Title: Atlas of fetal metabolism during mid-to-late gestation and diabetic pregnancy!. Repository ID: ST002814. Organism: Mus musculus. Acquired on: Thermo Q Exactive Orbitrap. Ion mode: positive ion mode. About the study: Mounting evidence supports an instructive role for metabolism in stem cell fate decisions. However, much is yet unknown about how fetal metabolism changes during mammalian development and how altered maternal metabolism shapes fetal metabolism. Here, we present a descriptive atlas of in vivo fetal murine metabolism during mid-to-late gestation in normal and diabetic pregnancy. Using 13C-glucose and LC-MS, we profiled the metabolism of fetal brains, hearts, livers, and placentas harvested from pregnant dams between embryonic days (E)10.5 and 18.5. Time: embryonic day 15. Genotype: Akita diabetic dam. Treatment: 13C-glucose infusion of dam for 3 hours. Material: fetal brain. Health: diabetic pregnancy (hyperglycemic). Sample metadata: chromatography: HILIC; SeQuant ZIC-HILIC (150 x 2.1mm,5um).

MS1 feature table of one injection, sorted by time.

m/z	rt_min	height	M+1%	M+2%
143.1538	3.11	1.3e4	-	-
241.0850	3.11	1.1e4	-	-
275.0893	3.11	1.1e4	-	-
117.1020	3.11	1.0e4	-	-
283.1023	3.16	1.7e5	12	-
220.1082	3.16	1.3e5	-	-
151.0608	3.16	1.2e5	-	-
212.0585	3.16	6.9e4	-	-
220.0285	3.16	5.6e4	-	-
217.1175	3.16	5.0e4	-	-
454.1889	3.16	3.4e4	-	-
203.1019	3.16	2.3e4	-	-
232.1904	3.16	2.1e4	-	-
164.0910	3.16	2.0e4	-	-
242.0575	3.16	1.4e4	-	-
113.0708	3.16	1.2e4	-	-
166.0492	3.16	9.9e3	-	-
220.1264	3.22	9.0e4	-	-
220.0314	3.22	7.9e4	-	-
165.0856	3.22	3.7e4	-	-
274.1635	3.22	1.7e4	-	-
221.0844	3.22	1.5e4	-	-
219.8559	3.22	1.5e4	-	-
220.3776	3.22	1.5e4	-	-
256.1643	3.27	1.0e5	-	-
220.0714	3.27	4.0e4	-	-
377.1436	3.27	3.5e4	-	-
245.1171	3.27	3.3e4	-	-
188.0911	3.27	3.2e4	-	-
220.0993	3.27	3.1e4	-	-
346.0718	3.27	3.1e4	-	-
212.1145	3.27	2.8e4	-	-
156.9978	3.27	2.1e4	-	-
193.0011	3.27	1.7e4	-	-
392.2854	3.27	1.5e4	-	-
447.3445	3.27	1.4e4	-	-
273.1431	3.27	1.2e4	-	-
211.1433	3.27	1.2e4	-	-
461.2082	3.32	2.2e5	22	-
258.0725	3.32	1.9e5	10	-
453.1854	3.32	1.9e5	-	-
184.0960	3.32	1.4e5	13	-
217.0812	3.32	6.0e4	-	-
264.0805	3.32	5.3e4	-	-
113.0344	3.32	4.8e4	-	-
281.2936	3.32	3.5e4	-	-
178.0525	3.32	3.3e4	-	-
74.0604	3.32	2.6e4	-	-
323.0938	3.32	2.2e4	-	-
227.1014	3.32	1.8e4	-	-
265.1744	3.32	1.7e4	-	-
221.1544	3.32	1.5e4	-	-
151.0860	3.32	1.5e4	-	-
192.1667	3.32	1.4e4	-	-
122.0809	3.32	1.3e4	-	-
229.1982	3.32	1.3e4	-	-
416.0259	3.32	1.2e4	-	-
239.0632	3.32	9.9e3	-	-
286.1998	3.32	9.7e3	-	-
246.1132	3.38	1.2e5	12	-
150.1118	3.38	1.1e5	-	-
212.1291	3.38	8.7e4	-	-
220.0775	3.38	7.1e4	-	-
220.0959	3.38	4.7e4	-	-
98.0231	3.38	3.3e4	-	-
479.1897	3.38	3.0e4	-	-
480.2290	3.38	2.0e4	-	-
159.0758	3.38	1.7e4	-	-
177.0538	3.38	1.3e4	-	-
412.2031	3.38	1.3e4	-	-
220.1057	3.43	1.5e5	-	-
220.0842	3.43	1.3e5	-	-
405.1974	3.43	1.8e4	-	-
469.1938	3.43	1.6e4	-	-
663.4497	3.43	1.5e4	-	-
262.1424	3.43	1.5e4	-	-
280.0889	3.43	1.4e4	-	-
438.3765	3.43	1.3e4	-	-
370.2317	3.43	1.2e4	-	-
220.1545	3.49	1.3e5	-	-
220.1280	3.49	1.3e5	-	-
324.0899	3.49	7.8e4	-	-
182.0553	3.49	6.5e4	-	-
220.1024	3.49	5.5e4	-	-
220.1345	3.49	3.0e4	-	-
220.0809	3.54	1.6e5	-	-
90.0552	3.54	8.0e4	-	-
390.2214	3.54	4.2e4	-	-
182.0474	3.54	3.8e4	-	-
220.2022	3.54	3.4e4	-	-
203.1099	3.54	3.0e4	-	-
305.1228	3.54	2.0e4	-	-
290.2673	3.54	1.7e4	-	-
231.1423	3.54	1.7e4	-	-
191.1019	3.54	1.4e4	-	-
279.1001	3.54	1.3e4	-	-
164.0821	3.54	1.3e4	-	-
270.1797	3.54	1.1e4	-	-
114.0547	3.59	2.2e5	-	-
146.0805	3.59	1.9e5	-	-
245.1483	3.59	1.4e5	12	-
234.9812	3.59	4.2e4	-	-
126.0658	3.59	2.6e4	-	-
257.1117	3.59	2.4e4	-	-
225.1221	3.59	1.6e4	-	-
477.2165	3.59	1.3e4	-	-
255.1438	3.59	1.2e4	-	-
186.1844	3.59	1.2e4	-	-
143.0697	3.59	1.1e4	-	-
192.0858	3.64	1.9e5	12	-
171.0756	3.64	8.9e4	-	-
245.0942	3.64	6.6e4	22	-
242.1116	3.64	6.2e4	-	-
218.1014	3.64	6.1e4	-	-
238.0697	3.64	5.0e4	-	-
174.0752	3.64	4.6e4	-	-
126.0216	3.64	3.5e4	-	-
355.1706	3.64	3.1e4	-	-
214.0678	3.64	2.6e4	-	-
139.0418	3.64	1.8e4	-	-
235.1682	3.64	1.8e4	-	-
314.0901	3.64	1.7e4	-	-
176.0698	3.64	1.6e4	-	-
135.0750	3.64	1.5e4	-	-
334.1574	3.64	1.3e4	-	-
454.0904	3.64	1.1e4	-	-
190.0137	3.70	7.3e4	-	-
211.9955	3.70	6.4e4	-	-
401.1002	3.70	5.6e4	-	-
423.0820	3.70	3.9e4	-	-
365.2051	3.70	2.4e4	-	-
427.1527	3.70	1.8e4	-	-
346.1590	3.70	1.8e4	-	-
347.1476	3.70	1.6e4	-	-
205.1176	3.70	1.4e4	-	-
226.1061	3.70	1.2e4	-	-
227.9693	3.70	1.1e4	-	-
276.1792	3.75	1.5e5	17	-
328.1373	3.75	1.1e5	-	-
215.1382	3.75	1.1e5	-	-
313.1740	3.75	6.0e4	-	-
185.0583	3.75	5.0e4	-	-
200.0910	3.75	4.8e4	-	-
342.2004	3.75	4.4e4	-	-
258.1688	3.75	4.4e4	-	-
446.0677	3.75	2.4e4	-	-
246.1437	3.75	2.0e4	-	-
156.0648	3.75	2.0e4	-	-
147.0839	3.75	1.8e4	-	-
136.0437	3.75	1.5e4	-	-
200.1638	3.75	1.3e4	-	-
330.2008	3.75	1.3e4	-	-
271.0912	3.75	1.3e4	-	-
333.1751	3.80	9.4e4	-	-
166.0776	3.80	5.8e4	-	-
146.1169	3.80	5.7e4	-	-
114.0784	3.80	4.9e4	-	-
136.0475	3.80	4.1e4	-	-
114.0616	3.80	4.0e4	-	-
186.0752	3.80	3.4e4	-	-
302.3036	3.80	2.8e4	-	-
253.0920	3.80	2.7e4	-	-
198.0424	3.80	2.0e4	-	-
208.0630	3.80	2.0e4	-	-
124.0389	3.80	1.9e4	-	-
99.0553	3.80	1.5e4	-	-
210.1329	3.86	9.1e4	-	-
115.0630	3.86	7.3e4	-	-
228.2675	3.86	5.1e4	-	-
166.1416	3.86	4.8e4	-	-
115.0864	3.86	3.3e4	-	-
380.1895	3.86	2.8e4	-	-
246.1325	3.86	2.8e4	-	-
193.1328	3.86	2.7e4	-	-
212.0687	3.86	2.2e4	-	-
371.1652	3.86	2.1e4	-	-
91.0536	3.86	1.6e4	-	-
240.1692	3.86	1.2e4	-	-
229.1535	3.91	1.4e5	13	-
325.1522	3.91	1.2e5	-	-
166.0643	3.91	1.2e5	-	-
413.1217	3.91	1.1e5	20	-
152.0370	3.91	5.8e4	-	-
227.1238	3.91	5.1e4	-	-
212.1155	3.91	4.7e4	-	-
166.0554	3.91	3.0e4	-	-
339.1393	3.91	2.5e4	-	-
138.0542	3.91	2.1e4	-	-
236.1117	3.91	1.7e4	-	-
410.1723	3.91	1.7e4	-	-
297.1432	3.91	1.5e4	-	-
166.0781	3.97	2.2e5	-	-
385.1949	3.97	1.6e5	20	-
404.2159	3.97	1.4e5	27	-
141.0652	3.97	1.1e5	-	-
188.0672	3.97	9.2e4	-	-
166.0913	3.97	8.6e4	-	-
166.1005	3.97	7.5e4	-	-
355.0913	3.97	5.3e4	-	-
300.1732	3.97	5.0e4	-	-
333.1094	3.97	4.3e4	-	-
166.0970	3.97	4.2e4	-	-
152.0561	3.97	3.9e4	-	-
447.3564	3.97	3.4e4	-	-
114.0694	3.97	3.0e4	-	-
329.1408	3.97	2.9e4	-	-
237.0857	3.97	2.5e4	-	-
548.2940	3.97	2.4e4	-	-
383.1791	3.97	2.4e4	-	-
107.0490	3.97	2.2e4	-	-
357.1636	3.97	2.0e4	-	-
270.1076	3.97	1.8e4	-	-
169.0852	3.97	1.7e4	-	-
170.0917	3.97	1.5e4	-	-
254.1221	3.97	1.5e4	-	-
360.1178	3.97	1.3e4	-	-
228.2311	4.02	1.6e5	15	-
331.1633	4.02	1.5e5	25	-
212.1266	4.02	1.4e5	-	-
167.0828	4.02	1.2e5	-	-
212.0841	4.02	1.2e5	-	-
103.0542	4.02	9.4e4	-	-
149.0591	4.02	8.5e4	-	-
181.0520	4.02	8.2e4	-	-
210.0493	4.02	8.0e4	-	-
118.0649	4.02	6.7e4	-	-
190.0855	4.02	6.3e4	-	-
131.0487	4.02	5.0e4	-	-
336.1904	4.02	4.5e4	-	-
326.1442	4.02	4.0e4	-	-
472.1791	4.02	3.5e4	-	-
207.1122	4.02	3.2e4	-	-
276.1427	4.02	3.2e4	-	-
91.0537	4.02	3.1e4	-	-
128.0702	4.02	3.1e4	-	-
115.0581	4.02	3.0e4	-	-
180.0319	4.02	2.8e4	-	-
77.0382	4.02	2.8e4	-	-
437.1676	4.02	2.7e4	-	-
346.1299	4.02	2.4e4	-	-
350.1190	4.02	2.3e4	-	-
274.1748	4.02	2.0e4	-	-
456.0631	4.02	1.9e4	-	-
215.1019	4.02	1.8e4	-	-
173.1160	4.02	1.7e4	-	-
468.2414	4.02	1.6e4	-	-
317.1525	4.02	1.4e4	-	-
118.0682	4.02	1.3e4	-	-
166.1068	4.07	1.9e5	15	-
212.0611	4.07	1.2e5	-	-
166.0293	4.07	1.1e5	-	-
212.0858	4.07	9.5e4	-	-
120.0653	4.07	8.7e4	-	-
245.0757	4.07	6.1e4	-	-
215.0934	4.07	5.4e4	-	-
113.0344	4.07	5.1e4	-	-
227.1379	4.07	5.0e4	-	-
136.0477	4.07	3.5e4	-	-
244.0623	4.07	2.7e4	-	-
212.0774	4.07	2.6e4	-	-
421.1355	4.07	2.5e4	-	-
624.2077	4.07	2.4e4	-	-
374.1039	4.07	2.4e4	-	-
196.0796	4.07	2.4e4	-	-
164.0368	4.07	2.3e4	-	-
175.1070	4.07	2.2e4	-	-
252.0886	4.07	2.1e4	-	-
158.0957	4.07	2.1e4	-	-
517.2001	4.07	1.9e4	-	-
262.1918	4.07	1.8e4	-	-
208.1170	4.07	1.7e4	-	-
478.2523	4.07	1.7e4	-	-
252.0471	4.07	1.5e4	-	-
167.0683	4.07	1.4e4	-	-
157.1217	4.07	1.2e4	-	-
212.0581	4.12	8.5e4	-	-
382.1984	4.12	6.5e4	-	-
316.1350	4.12	5.5e4	-	-
184.1170	4.12	4.9e4	-	-
352.1220	4.12	3.5e4	-	-
212.1077	4.12	3.4e4	-	-
316.1601	4.12	3.4e4	-	-
248.0628	4.12	2.8e4	-	-
189.0724	4.12	2.7e4	-	-
267.0574	4.12	2.6e4	-	-
212.0128	4.12	2.5e4	-	-
180.1012	4.12	2.2e4	-	-
150.0756	4.12	2.2e4	-	-
454.1170	4.12	2.2e4	-	-
320.0948	4.12	1.7e4	-	-
406.2207	4.12	1.4e4	-	-
154.1067	4.17	1.8e5	-	-
193.0939	4.17	1.5e5	-	-
478.1442	4.17	1.0e5	24	-
176.0910	4.17	5.2e4	-	-
200.1272	4.17	4.5e4	-	-
252.1237	4.17	4.4e4	-	-
269.0730	4.17	3.9e4	-	-
330.0579	4.17	3.7e4	-	-
480.1597	4.17	2.8e4	-	-
329.0826	4.17	2.8e4	-	-
247.0911	4.17	2.2e4	-	-
164.0735	4.17	2.1e4	-	-
171.0874	4.17	1.6e4	-	-
167.0365	4.17	1.5e4	-	-
663.4488	4.17	1.4e4	-	-
251.1269	4.17	1.3e4	-	-
95.0605	4.17	1.3e4	-	-
158.0805	4.23	9.8e4	-	-
119.0700	4.23	4.4e4	-	-
208.0976	4.23	3.3e4	-	-
139.0973	4.23	2.3e4	-	-
258.0796	4.23	2.3e4	-	-
250.1034	4.28	7.3e4	-	-
601.3313	4.28	4.2e4	32	-
212.0516	4.28	3.4e4	-	-
362.1185	4.28	3.4e4	-	-
194.0473	4.28	2.5e4	-	-
362.0839	4.28	2.2e4	-	-
104.0821	4.28	1.3e4	-	-
138.0423	4.33	1.6e5	-	-
148.0960	4.33	1.0e5	-	-
137.0286	4.33	9.7e4	-	-
137.0394	4.33	7.8e4	-	-
137.0643	4.33	7.7e4	-	-
132.1108	4.33	6.4e4	-	-
154.0717	4.33	4.7e4	-	-
137.0556	4.33	4.2e4	-	-
144.0834	4.33	3.0e4	-	-
178.0853	4.33	1.9e4	-	-
201.1226	4.33	1.9e4	-	-
447.3442	4.33	1.4e4	-	-
132.0605	4.38	1.7e5	-	-
132.0901	4.38	1.3e5	-	-
200.2365	4.38	1.2e5	-	-
132.0941	4.38	1.2e5	-	-
212.1047	4.38	1.1e5	-	-
273.0828	4.38	7.5e4	-	-
118.0496	4.38	5.8e4	-	-
212.0724	4.38	5.3e4	-	-
129.1020	4.38	4.5e4	-	-
324.1272	4.38	3.8e4	-	-
268.1736	4.38	3.4e4	-	-
212.1108	4.38	3.0e4	-	-
350.1424	4.38	3.0e4	-	-
212.1187	4.38	2.7e4	-	-
140.0700	4.38	2.3e4	-	-
438.1942	4.38	2.1e4	-	-
232.1279	4.38	1.9e4	-	-
293.1689	4.38	1.7e4	-	-
255.1327	4.38	1.6e4	-	-
129.0656	4.38	1.3e4	-	-
206.1015	4.44	1.2e5	-	-
137.0625	4.44	1.1e5	-	-
137.0264	4.44	9.1e4	-	-
168.0760	4.44	8.9e4	-	-
205.1185	4.44	8.5e4	-	-
212.1026	4.44	7.7e4	-	-
173.1276	4.44	5.9e4	-	-
269.1359	4.44	4.5e4	-	-
413.3711	4.44	4.2e4	-	-
176.0651	4.44	4.2e4	-	-
197.9800	4.44	4.1e4	-	-
161.0913	4.44	4.0e4	-	-
233.1120	4.44	3.4e4	-	-
387.0843	4.44	3.0e4	-	-
231.1068	4.44	2.7e4	-	-
505.2182	4.44	2.2e4	-	-
119.0350	4.44	2.0e4	-	-
202.0703	4.44	1.9e4	-	-
86.0880	4.44	1.9e4	-	-
389.2009	4.44	1.7e4	-	-
325.1417	4.44	1.4e4	-	-
350.1901	4.49	2.0e5	20	9
130.0494	4.49	1.8e5	-	-
231.0728	4.49	1.7e5	-	-
192.0646	4.49	1.7e5	-	-
345.1286	4.49	1.5e5	19	-
204.0448	4.49	1.2e5	-	-
85.0278	4.49	1.1e5	-	-
186.0865	4.49	1.1e5	-	-
198.0864	4.49	1.0e5	-	-
132.0924	4.49	9.6e4	-	-
222.1064	4.49	9.3e4	-	-
307.1495	4.49	8.9e4	-	-
87.1000	4.49	7.5e4	-	-
267.1325	4.49	6.8e4	-	-
420.1777	4.49	6.4e4	-	-
136.0751	4.49	5.9e4	-	-
307.0919	4.49	4.8e4	-	-
184.0577	4.49	4.7e4	-	-
364.1342	4.49	4.4e4	-	-
144.1199	4.49	4.0e4	-	-
409.0660	4.49	3.5e4	-	-
144.0954	4.49	3.3e4	-	-
175.9980	4.49	3.2e4	-	-
253.1280	4.49	3.1e4	-	-
144.0810	4.49	3.0e4	-	-
263.1951	4.49	2.8e4	-	-
427.1798	4.49	2.7e4	-	-
